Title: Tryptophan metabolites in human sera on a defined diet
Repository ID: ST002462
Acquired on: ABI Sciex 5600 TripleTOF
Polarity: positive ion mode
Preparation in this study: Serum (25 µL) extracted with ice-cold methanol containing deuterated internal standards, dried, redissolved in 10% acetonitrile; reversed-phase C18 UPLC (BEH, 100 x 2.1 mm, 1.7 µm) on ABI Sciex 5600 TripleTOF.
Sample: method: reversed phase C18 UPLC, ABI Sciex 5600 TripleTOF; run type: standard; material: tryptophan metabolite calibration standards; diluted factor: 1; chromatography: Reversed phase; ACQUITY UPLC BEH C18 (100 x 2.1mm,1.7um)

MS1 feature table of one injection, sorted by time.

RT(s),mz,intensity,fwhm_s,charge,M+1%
501,234.121,2.1e2,21,-,-
501,273.202,1.8e2,23,-,-
501,195.123,1.2e2,87,-,-
501,237.970,8.4e1,21,-,-
501,124.053,7.7e1,18,-,-
501,180.088,7.3e1,14,-,-
501,81.059,6.9e1,23,-,-
501,224.097,6.7e1,18,-,-
501,122.092,6.6e1,25,-,-
501,105.945,5.4e1,23,-,-
506,201.030,1.4e2,14,-,-
506,221.141,1.2e2,51,-,-
506,219.923,1.0e2,25,-,-
506,123.111,7.8e1,28,-,-
506,137.110,7.2e1,60,-,-
506,115.086,5.5e1,23,-,-
508,199.120,1.1e2,21,-,-
508,223.122,1.1e2,18,-,-
508,260.919,1.0e2,14,-,-
511,191.958,2.0e2,21,-,-
511,212.906,1.9e2,16,-,-
511,194.141,1.7e2,46,-,-
511,102.962,1.7e2,21,-,-
511,137.076,1.5e2,34,-,-
511,305.195,1.5e2,16,-,-
511,126.067,1.4e2,62,-,-
511,227.116,1.3e2,23,-,-
511,141.106,1.3e2,37,-,-
511,188.076,1.3e2,9,-,-
511,155.124,1.3e2,11,-,-
511,133.043,1.3e2,14,-,-
511,229.168,1.3e2,23,-,-
511,144.011,1.2e2,21,-,-
511,235.160,1.2e2,18,-,-
511,185.114,1.1e2,69,-,-
511,139.088,1.1e2,14,-,-
511,81.943,1.0e2,23,-,-
511,223.195,9.7e1,80,-,-
511,181.143,9.5e1,14,-,-
511,241.913,9.3e1,39,-,-
511,355.152,9.3e1,18,-,-
511,193.938,9.0e1,28,-,-
511,164.161,8.3e1,18,-,-
511,155.988,8.1e1,30,-,-
511,87.051,7.2e1,44,-,-
511,136.034,6.9e1,18,-,-
511,113.118,6.6e1,34,-,-
513,189.981,2.2e2,16,-,-
513,215.996,1.3e2,18,-,-
513,81.076,8.9e1,51,-,-
513,72.086,6.2e1,53,-,-
513,131.943,5.2e1,25,-,-
513,100.121,4.8e1,18,-,-
515,149.075,2.1e2,9,-,-
515,90.954,2.0e2,21,-,-
515,195.141,1.8e2,18,-,-
515,176.995,1.7e2,30,-,-
515,107.959,1.6e2,18,-,-
515,177.074,1.6e2,16,-,-
515,172.116,1.4e2,23,-,-
515,111.055,1.3e2,18,-,-
515,145.000,1.1e2,18,-,-
515,93.078,9.8e1,23,-,-
515,245.127,9.4e1,23,-,-
515,198.102,8.4e1,23,-,-
515,112.086,8.4e1,39,-,-
515,118.975,7.3e1,16,-,-
518,115.098,1.0e2,28,-,-
518,114.065,6.0e1,16,-,-
518,52.008,5.4e1,12,-,-
518,127.089,5.0e1,30,-,-
520,217.887,2.2e2,25,-,-
520,136.125,2.1e2,18,-,-
520,218.130,2.0e2,25,-,-
520,131.998,1.9e2,14,-,-
520,163.957,1.9e2,14,-,-
520,91.062,1.8e2,30,-,-
520,174.097,1.7e2,28,-,-
520,158.133,1.7e2,32,-,-
520,174.001,1.6e2,16,-,-
520,102.024,1.6e2,12,-,-
520,167.124,1.5e2,34,-,-
520,139.977,1.5e2,16,-,-
520,237.944,1.4e2,16,-,-
520,91.512,1.4e2,30,-,-
520,118.950,1.3e2,23,-,-
520,141.081,1.2e2,16,-,-
520,143.048,1.2e2,23,-,-
520,123.128,1.1e2,25,-,-
520,189.030,1.1e2,16,-,-
520,134.083,1.1e2,21,-,-
520,186.241,1.0e2,62,-,-
520,153.070,9.9e1,30,-,-
520,247.921,9.8e1,23,-,-
520,194.105,7.4e1,16,-,-
520,229.242,7.4e1,34,-,-
520,113.070,6.6e1,28,-,-
522,85.002,1.5e2,25,-,-
522,53.941,5.7e1,18,-,-
524,191.126,2.0e2,21,-,-
524,158.017,2.0e2,11,-,-
524,267.153,1.6e2,23,-,-
524,127.972,1.4e2,39,-,-
524,79.005,1.3e2,83,-,-
524,57.938,1.2e2,53,-,-
524,235.126,9.8e1,16,-,-
524,170.114,6.7e1,16,-,-
524,135.093,6.0e1,37,-,-
527,146.947,9.4e1,55,-,-
527,139.088,6.4e1,11,-,-
531,132.977,1.8e2,30,-,-
531,169.106,1.6e2,14,-,-
531,241.134,1.5e2,28,-,-
531,201.032,1.4e2,9,-,-
531,185.004,1.4e2,16,-,-
531,383.346,1.4e2,32,-,-
531,237.968,1.4e2,25,-,-
531,214.920,1.4e2,34,-,-
531,206.048,1.3e2,34,-,-
531,183.120,1.3e2,32,-,-
531,197.106,1.1e2,28,-,-
531,351.346,1.0e2,16,-,-
531,179.092,9.9e1,16,-,-
531,171.167,9.7e1,25,-,-
531,105.944,7.6e1,16,-,-
531,138.069,7.2e1,16,-,-
531,77.946,6.9e1,37,-,-
531,157.078,6.6e1,14,-,-
531,251.195,6.2e1,25,-,-
534,101.069,7.8e1,37,-,-
538,154.101,8.2e1,23,-,-
538,104.966,8.0e1,23,-,-
538,105.963,7.7e1,28,-,-
538,135.130,7.1e1,23,-,-
538,217.025,6.7e1,21,-,-
541,147.128,2.1e2,16,-,-
541,129.065,1.8e2,18,-,-
541,157.101,1.7e2,39,-,-
541,116.983,1.5e2,62,-,-
541,153.144,1.5e2,21,-,-
541,145.048,1.5e2,16,-,-
541,234.007,1.5e2,21,-,-
541,251.158,1.5e2,14,-,-
541,181.110,1.1e2,32,-,-
541,209.102,1.1e2,23,-,-
541,158.098,9.2e1,9,-,-
541,197.152,9.0e1,7,-,-
541,184.120,8.7e1,23,-,-
541,187.010,8.2e1,30,-,-
541,82.019,6.7e1,30,-,-
541,69.017,4.2e1,18,-,-
543,200.189,9.7e1,18,-,-
543,128.084,9.1e1,23,-,-
543,270.310,9.1e1,34,-,-
543,165.109,9.0e1,28,-,-
543,142.101,7.6e1,21,-,-
543,226.111,6.4e1,18,-,-
547,221.142,2.0e2,21,-,-
547,167.094,1.5e2,37,-,-
547,215.999,1.3e2,21,-,-
547,349.229,1.2e2,21,-,-
547,156.118,1.2e2,14,-,-
547,98.991,1.1e2,11,-,-
547,271.149,1.0e2,25,-,-
547,336.172,1.0e2,16,-,-
550,303.921,2.1e2,28,-,-
550,245.913,1.4e2,25,-,-
550,295.187,1.1e2,16,-,-
550,215.913,8.5e1,25,-,-
550,192.160,6.7e1,34,-,-
552,372.150,1.7e2,21,-,-
552,165.081,1.2e2,28,-,-
552,260.964,9.4e1,25,-,-
552,138.143,6.1e1,21,-,-
554,181.143,9.6e1,30,-,-
554,163.129,7.0e1,53,-,-
554,109.074,6.2e1,64,-,-
554,253.940,4.9e1,21,-,-
557,155.099,2.2e2,34,-,-
557,167.051,2.2e2,11,-,-
557,358.248,2.2e2,16,-,-
557,212.905,2.1e2,12,-,-
557,91.062,2.1e2,37,-,-
557,413.319,2.1e2,12,-,-
557,371.145,2.1e2,16,-,-
557,169.140,2.0e2,9,-,-
557,155.019,1.8e2,16,-,-
557,279.193,1.8e2,37,-,-
557,237.179,1.8e2,16,-,-
557,144.115,1.7e2,28,-,-
557,103.965,1.6e2,32,-,-
557,131.964,1.6e2,44,-,-
557,127.977,1.6e2,11,-,-
557,166.104,1.6e2,28,-,-
557,253.210,1.6e2,39,-,-
557,115.952,1.5e2,14,-,-
557,224.095,1.5e2,11,-,-
557,367.347,1.4e2,55,-,-
557,151.938,1.4e2,92,-,-
557,223.934,1.3e2,32,-,-
